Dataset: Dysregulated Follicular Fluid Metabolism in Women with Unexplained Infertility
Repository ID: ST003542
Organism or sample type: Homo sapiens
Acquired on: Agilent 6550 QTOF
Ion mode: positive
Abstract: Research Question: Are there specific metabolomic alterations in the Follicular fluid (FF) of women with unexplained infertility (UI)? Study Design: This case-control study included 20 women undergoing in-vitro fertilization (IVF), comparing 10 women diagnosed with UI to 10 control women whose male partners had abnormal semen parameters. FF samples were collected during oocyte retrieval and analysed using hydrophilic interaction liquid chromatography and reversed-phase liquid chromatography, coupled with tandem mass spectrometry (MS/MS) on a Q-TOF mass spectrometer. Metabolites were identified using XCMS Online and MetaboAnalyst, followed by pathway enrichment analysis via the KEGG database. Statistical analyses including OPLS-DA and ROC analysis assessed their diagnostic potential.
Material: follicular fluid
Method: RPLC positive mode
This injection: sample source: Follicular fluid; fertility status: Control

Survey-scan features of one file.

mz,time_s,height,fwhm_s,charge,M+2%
642.4718,568,5.7e3,29,1,-
487.3326,568,5.4e3,39,-,-
429.2953,568,3.7e3,26,-,-
402.3862,568,3.2e3,28,-,-
542.8318,568,3.0e3,19,-,-
859.5282,568,2.7e3,23,-,-
314.3370,568,2.6e3,41,-,-
485.3181,568,2.5e3,26,-,-
431.3092,568,2.5e3,28,-,-
445.3242,568,2.4e3,44,-,-
201.0417,568,2.2e3,48,-,-
291.2642,568,2.1e3,16,-,-
882.5990,568,1.8e3,16,-,-
133.0990,568,1.7e3,41,-,-
589.4211,568,1.6e3,16,-,-
514.3497,568,1.6e3,22,-,-
854.5727,573,1.6e4,28,1,15
400.3728,573,1.2e4,26,1,-
340.3160,573,6.2e3,31,-,-
628.4908,573,5.5e3,33,1,-
598.2868,573,4.9e3,42,-,-
686.4987,573,4.2e3,26,1,-
590.3693,573,3.7e3,16,-,-
467.3676,573,3.5e3,32,-,-
355.2223,573,3.0e3,29,-,-
422.7848,573,2.9e3,17,-,-
351.2827,573,2.6e3,24,-,-
446.3783,573,2.6e3,22,-,-
312.3570,573,2.5e3,21,-,-
780.5345,573,2.5e3,28,-,-
558.3472,573,2.3e3,26,-,-
372.3410,573,2.2e3,25,-,-
486.3572,573,1.9e3,37,-,-
401.0742,573,1.7e3,12,-,-
428.3673,576,1.6e4,31,-,-
898.5984,576,9.7e3,29,1,16
293.2794,576,5.8e3,24,-,-
334.3058,576,5.4e3,29,-,-
598.3782,576,5.3e3,32,1,-
429.4344,576,4.2e3,22,-,-
